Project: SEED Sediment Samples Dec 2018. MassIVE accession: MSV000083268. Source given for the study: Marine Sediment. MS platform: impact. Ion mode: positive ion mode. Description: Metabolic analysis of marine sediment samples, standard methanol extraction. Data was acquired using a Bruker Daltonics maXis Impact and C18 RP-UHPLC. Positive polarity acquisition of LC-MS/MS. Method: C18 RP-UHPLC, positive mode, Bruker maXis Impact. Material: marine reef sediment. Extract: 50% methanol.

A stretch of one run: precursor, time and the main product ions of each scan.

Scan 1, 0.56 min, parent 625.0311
477.9896: 5
540.0067: 11
622.0288: 100
623.0312: 17

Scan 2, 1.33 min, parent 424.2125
84.9590: 5
170.0487: 5
188.0600: 5
198.0437: 86
199.0471: 6
216.0545: 100
217.0574: 7
234.0646: 35
265.1226: 5
283.1336: 7
311.1282: 30
312.1315: 4
329.1380: 11

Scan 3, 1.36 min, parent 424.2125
84.9595: 5
170.0490: 6
188.0604: 5
198.0437: 84
199.0476: 8
216.0545: 100
217.0576: 10
234.0652: 35
265.1226: 5
283.1338: 6
301.1453: 6
311.1275: 29
312.1305: 4
329.1399: 10

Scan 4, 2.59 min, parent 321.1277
163.0269: 7
207.0554: 8
233.0713: 7
251.0802: 5
261.1301: 28
277.0945: 4
319.1366: 100
321.1271: 5

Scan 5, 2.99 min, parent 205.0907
100.9913: 75
104.0306: 9
112.9897: 6
113.0353: 8
117.0381: 24
119.0009: 33
124.9915: 8
126.0428: 25
135.0476: 6
137.0118: 8
139.0509: 32
143.0031: 18
145.0176: 100
148.0560: 21
152.0605: 8
161.0663: 32
163.0275: 88
165.0297: 7
181.0360: 14
183.0783: 30
189.0425: 92
205.0910: 10

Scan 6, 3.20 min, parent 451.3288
114.0924: 100
209.1687: 33
227.1799: 64
340.2570: 38
391.1944: 30

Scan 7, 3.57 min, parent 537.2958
407.2346: 5
425.2451: 5
476.3330: 4
491.2922: 100
492.2945: 30
537.2888: 11

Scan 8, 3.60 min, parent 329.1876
89.0607: 100
133.0860: 50
177.1139: 22
221.1412: 16

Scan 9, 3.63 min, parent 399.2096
115.9600: 49
393.2107: 30
399.2093: 100

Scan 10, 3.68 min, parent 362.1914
89.0598: 57
114.0910: 18
337.6697: 17
362.1915: 100

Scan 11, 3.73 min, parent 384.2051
89.0587: 8
133.0859: 6
135.1031: 2
174.0753: 2
177.1113: 5
189.0430: 5
218.0981: 2
221.1400: 2
233.0703: 6
251.0803: 2
381.2004: 3
381.7007: 5
382.1985: 4
384.2043: 100

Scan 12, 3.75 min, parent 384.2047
89.0589: 20
384.2023: 100

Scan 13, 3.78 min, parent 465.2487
89.0594: 4
101.0616: 2
133.0839: 2
161.0632: 2
251.0839: 2
261.1314: 2
277.0974: 2
305.1569: 4
317.1531: 3
349.1900: 4
361.1889: 2
375.1967: 2
393.2093: 6
405.2083: 3
437.2352: 6
440.2220: 3
449.2315: 4
462.2396: 19
462.7430: 12
463.2422: 3
463.3282: 2
465.2491: 100

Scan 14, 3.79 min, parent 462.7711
89.0583: 65
133.0854: 46
189.0486: 31
221.1364: 34
261.1275: 38
349.1825: 48
361.1863: 26
393.2089: 100
405.2077: 33
406.2122: 25
437.2395: 33
440.2326: 37
440.7288: 24
449.2314: 41

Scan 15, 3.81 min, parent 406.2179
89.0601: 14
114.0899: 8
133.0862: 9
177.1099: 6
406.2182: 100

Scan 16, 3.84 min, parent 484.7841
80.9444: 38
89.0593: 58
133.0880: 71
169.0854: 47
177.1102: 38
187.0951: 67
233.0652: 41
261.1323: 44
277.0939: 34
349.1838: 47
361.1767: 36
393.2116: 58
437.2333: 100
481.2589: 62

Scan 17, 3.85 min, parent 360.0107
96.0795: 26
114.0898: 15
224.1534: 8
228.1393: 23
237.1435: 55
246.1506: 11
259.1364: 10
271.1718: 9
272.1847: 15
276.1790: 9
283.1341: 9
285.1836: 24
293.6858: 100
294.1882: 58
294.6905: 8
332.7217: 11
341.2211: 11
341.7206: 10
342.2314: 8
350.2286: 48
350.7305: 44
351.2240: 8

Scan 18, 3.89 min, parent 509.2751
89.0577: 3
90.0613: 2
133.0845: 3
261.1305: 2
305.1541: 2
349.1805: 2
361.1844: 2
393.2045: 2
437.2317: 4
449.2411: 3
481.2556: 3
493.2639: 3
494.2794: 2
506.2652: 9
506.7631: 4
507.2829: 4
509.2763: 100

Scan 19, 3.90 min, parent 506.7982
89.0601: 58
133.0852: 100
349.1848: 88
481.2610: 51
493.2702: 56

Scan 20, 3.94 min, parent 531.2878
114.0914: 4
393.2089: 5
437.2315: 6
481.2620: 5
482.2643: 4
528.2773: 6
528.7817: 11
531.2881: 100

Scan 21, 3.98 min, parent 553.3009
87.0437: 3
89.0600: 3
114.0898: 3
227.1693: 3
361.1789: 3
393.2084: 3
525.2838: 4
528.2810: 3
550.2924: 7
550.7949: 6
551.2874: 4
553.3001: 100

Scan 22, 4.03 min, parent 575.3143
89.0586: 5
390.3061: 4
437.2402: 5
525.2897: 4
572.3069: 8
575.3129: 100

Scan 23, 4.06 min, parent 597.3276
133.0853: 4
177.1115: 5
594.3226: 7
594.8120: 6
595.3198: 6
597.3284: 100

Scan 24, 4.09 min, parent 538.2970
89.0589: 4
133.0855: 5
177.1135: 4
535.7761: 4
538.2957: 100

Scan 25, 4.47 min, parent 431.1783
124.9372: 15
185.1149: 4
186.1170: 1
287.0638: 13
288.0669: 1
431.1784: 100

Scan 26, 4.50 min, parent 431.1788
124.9378: 14
185.1150: 5
207.1006: 1
287.0647: 14
288.0696: 1
431.1778: 100

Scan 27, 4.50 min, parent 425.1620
281.0452: 12
299.0551: 7
317.0693: 4
325.0732: 10
343.0821: 7
425.1617: 100

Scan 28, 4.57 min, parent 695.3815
693.4070: 1
695.3823: 100

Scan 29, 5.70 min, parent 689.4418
324.2607: 2
686.4088: 2
687.4260: 2
689.4454: 100

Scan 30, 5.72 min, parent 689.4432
686.4261: 3
689.4440: 100

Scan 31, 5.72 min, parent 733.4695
730.4326: 4
731.4487: 4
733.4697: 100

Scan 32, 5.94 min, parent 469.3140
171.0632: 6
173.0790: 3
215.0895: 8
259.1160: 56
260.1186: 6
261.1305: 3
365.2653: 3
469.3134: 100

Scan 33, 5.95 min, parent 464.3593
89.0603: 11
93.0692: 9
95.0870: 6
105.0704: 7
107.0841: 8
109.0988: 10
111.0795: 9
133.0868: 8
135.1153: 19
153.1251: 9
171.0621: 8
191.1786: 16
215.0884: 37
217.1058: 8
239.1514: 11
259.1148: 100
261.1324: 9
365.2641: 7

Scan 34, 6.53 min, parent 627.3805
158.9620: 6
216.9217: 10
288.9188: 8
307.2645: 5
457.9933: 5
477.9904: 5
541.0034: 5
542.0167: 9
624.0319: 62
625.0356: 10
625.3812: 5
627.3807: 100

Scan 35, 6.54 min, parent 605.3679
137.1315: 6
194.9353: 6
200.9464: 8
307.2647: 11
602.3564: 6
605.3685: 100

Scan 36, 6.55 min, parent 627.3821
158.9630: 5
216.9214: 4
288.9198: 7
307.2664: 13
624.0332: 46
625.0347: 5
627.3843: 100

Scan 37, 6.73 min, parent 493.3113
104.1059: 4
128.9546: 4
493.3158: 100

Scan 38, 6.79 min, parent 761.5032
158.9644: 1
226.9511: 2
758.4594: 1
759.4962: 1
761.5025: 100

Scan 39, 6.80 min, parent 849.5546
158.9628: 4
200.9520: 6
849.5527: 100

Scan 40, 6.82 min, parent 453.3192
450.2888: 4
453.3198: 100

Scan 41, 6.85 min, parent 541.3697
82.9462: 6
200.9512: 7
539.3456: 7
541.3693: 100

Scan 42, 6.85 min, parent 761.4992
90.9771: 3
216.9263: 4
226.9521: 4
758.4797: 3
761.5024: 100

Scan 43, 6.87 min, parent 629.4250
158.9632: 3
226.9503: 2
227.2011: 4
629.4229: 100

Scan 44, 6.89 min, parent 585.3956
128.9539: 3
158.9660: 3
227.1995: 8
320.8799: 3
485.2657: 3
585.3982: 100

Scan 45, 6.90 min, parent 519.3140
227.2012: 20
453.2767: 4
516.3005: 2
516.8109: 2
517.3651: 3
519.3143: 100

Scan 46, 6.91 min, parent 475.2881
227.2008: 22
228.2028: 7
473.3462: 1
475.2870: 100

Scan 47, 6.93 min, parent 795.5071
227.1999: 1
795.5071: 100

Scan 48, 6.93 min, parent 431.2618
90.9786: 4
128.9533: 4
158.9654: 5
196.0839: 5
227.2018: 64
228.2058: 8
429.2542: 5
429.3162: 8
431.2633: 100

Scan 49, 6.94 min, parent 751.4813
751.4813: 100

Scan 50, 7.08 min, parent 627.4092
128.9533: 6
216.9230: 7
220.9394: 4
541.0141: 5
542.0093: 6
624.0330: 53
625.0397: 8
627.4085: 100

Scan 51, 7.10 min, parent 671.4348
200.9516: 9
216.9254: 9
226.9491: 5
668.3950: 11
669.4213: 6
671.4363: 100

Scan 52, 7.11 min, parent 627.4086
158.9637: 5
226.9526: 6
288.9236: 6
331.1674: 4
624.0337: 32
625.0368: 6
627.4098: 100

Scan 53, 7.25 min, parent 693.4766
90.9780: 1
158.9627: 1
211.0469: 1
216.9261: 2
218.9178: 1
226.9517: 2
693.4751: 100

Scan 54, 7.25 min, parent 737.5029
158.9675: 4
200.9534: 4
737.5010: 100

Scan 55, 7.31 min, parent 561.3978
90.9764: 2
128.9589: 2
158.9640: 2
218.9213: 3
561.3967: 100

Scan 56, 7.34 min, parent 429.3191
90.9766: 2
158.9650: 2
226.9511: 1
311.2959: 12
312.2999: 2
429.3184: 100

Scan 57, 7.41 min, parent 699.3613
90.9796: 3
158.9655: 4
200.9531: 4
226.9526: 12
697.4296: 3
699.3579: 100

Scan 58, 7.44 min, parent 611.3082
158.9656: 2
200.9509: 9
216.9254: 2
226.9524: 3
607.8909: 2
611.3076: 100

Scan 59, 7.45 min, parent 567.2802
158.9652: 2
226.9520: 6
567.2814: 100

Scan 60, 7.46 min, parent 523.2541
227.1991: 2
523.2551: 100

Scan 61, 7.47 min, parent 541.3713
128.9556: 6
158.9631: 5
200.9525: 22
216.9270: 5
541.3678: 100

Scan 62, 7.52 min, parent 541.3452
80.9480: 8
128.9536: 5
158.9611: 5
200.9530: 10
541.3428: 100

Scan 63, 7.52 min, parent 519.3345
516.3198: 4
519.3324: 100
